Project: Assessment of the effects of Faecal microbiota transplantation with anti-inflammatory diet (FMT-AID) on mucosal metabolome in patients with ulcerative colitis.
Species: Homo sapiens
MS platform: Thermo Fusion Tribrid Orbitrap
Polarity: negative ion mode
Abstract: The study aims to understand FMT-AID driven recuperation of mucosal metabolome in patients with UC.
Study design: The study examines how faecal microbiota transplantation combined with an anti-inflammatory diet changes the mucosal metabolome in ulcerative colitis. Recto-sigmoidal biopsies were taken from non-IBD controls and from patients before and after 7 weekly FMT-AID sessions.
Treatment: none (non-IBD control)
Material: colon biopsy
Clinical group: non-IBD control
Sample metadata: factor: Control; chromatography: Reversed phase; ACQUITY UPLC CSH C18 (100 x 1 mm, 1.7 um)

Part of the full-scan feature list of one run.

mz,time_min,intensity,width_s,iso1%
458.078,12.56,8.3e3,43,-
91.005,12.59,4.4e4,16,-
136.892,12.59,3.9e4,66,-
91.014,12.59,3.3e4,11,-
219.952,12.59,2.5e4,59,-
201.889,12.59,2.5e4,43,-
324.529,12.59,1.2e4,62,-
171.831,12.59,1.2e4,23,-
305.018,12.59,7.5e3,41,-
265.851,12.62,7.2e4,60,-
163.897,12.62,4.6e4,73,-
547.957,12.62,2.9e4,27,-
134.866,12.62,2.6e4,64,-
125.873,12.62,1.9e4,53,-
325.537,12.62,1.8e4,46,-
222.947,12.62,1.3e4,27,-
173.829,12.62,6.4e3,20,-
207.837,12.65,4.4e4,46,-
221.843,12.65,3.9e4,59,-
91.013,12.65,3.5e4,23,-
119.907,12.65,2.9e4,77,-
136.863,12.65,2.0e4,37,-
209.834,12.65,1.5e4,50,-
233.861,12.65,1.3e4,44,-
269.838,12.65,1.1e4,34,-
116.926,12.65,1.1e4,12,-
127.870,12.65,1.1e4,57,-
157.863,12.65,8.2e3,12,-
136.932,12.65,7.8e3,43,-
136.910,12.65,7.8e3,7,-
126.881,12.65,7.5e3,48,-
222.886,12.65,7.5e3,12,-
255.822,12.68,6.4e4,48,-
219.845,12.68,6.1e4,55,-
167.837,12.68,5.1e4,43,-
267.848,12.68,4.8e4,60,-
205.840,12.68,4.6e4,50,-
315.833,12.68,3.3e4,57,-
193.952,12.68,2.2e4,64,-
231.871,12.68,1.9e4,57,-
164.836,12.68,1.2e4,57,-
271.835,12.68,1.1e4,25,-
201.113,12.68,5.6e3,12,-
257.819,12.71,7.1e4,48,-
169.833,12.71,3.9e4,36,-
171.832,12.71,1.6e4,20,-
269.845,12.71,1.0e4,52,-
438.567,12.71,9.5e3,53,-
134.865,12.74,4.2e4,68,-
121.904,12.74,1.1e4,68,-
172.868,12.74,1.0e4,77,-
137.899,12.74,9.6e3,39,-
146.983,12.74,9.0e3,77,-
164.897,12.74,8.9e3,16,-
361.872,12.74,7.3e3,20,-
132.900,12.74,6.9e3,34,-
132.868,12.77,7.4e4,73,-
259.816,12.77,2.3e4,50,-
221.010,12.77,8.9e3,53,-
176.884,12.77,8.6e3,34,-
168.030,12.77,8.6e3,16,-
376.086,12.77,6.4e3,12,-
160.842,12.80,3.3e4,59,-
155.866,12.80,1.5e4,37,-
162.839,12.83,3.4e4,61,-
317.831,12.83,2.3e4,57,-
180.900,12.83,2.1e4,71,-
153.868,12.83,1.9e4,48,-
170.871,12.83,1.6e4,75,-
187.874,12.83,1.5e4,34,-
185.875,12.83,1.3e4,44,-
189.871,12.83,9.1e3,57,-
393.850,12.83,6.8e3,18,-
215.869,12.86,6.2e4,55,-
91.013,12.86,3.3e4,16,-
306.859,12.86,9.3e3,55,-
281.854,12.86,8.0e3,48,-
223.849,12.86,7.5e3,39,-
240.081,12.86,7.0e3,21,-
217.866,12.89,4.0e4,57,-
314.024,12.89,8.5e3,43,-
176.901,12.89,8.3e3,45,-
343.867,12.92,8.2e3,46,-
225.113,12.92,7.3e3,39,-
183.066,12.92,6.3e3,18,-
394.891,12.92,5.9e3,16,-
172.061,12.92,5.9e3,18,-
652.082,12.95,9.0e3,54,-
229.012,12.95,8.1e3,71,-
452.923,12.95,7.4e3,11,-
396.891,12.95,6.3e3,16,-
221.852,12.98,9.3e3,30,-
489.571,12.98,9.1e3,28,-
196.985,12.98,8.6e3,11,-
170.944,12.98,8.2e3,25,-
132.012,12.98,7.1e3,23,-
162.934,12.98,5.5e3,11,-
197.808,13.01,1.5e4,39,-
171.832,13.01,1.2e4,11,-
238.871,13.01,1.0e4,80,-
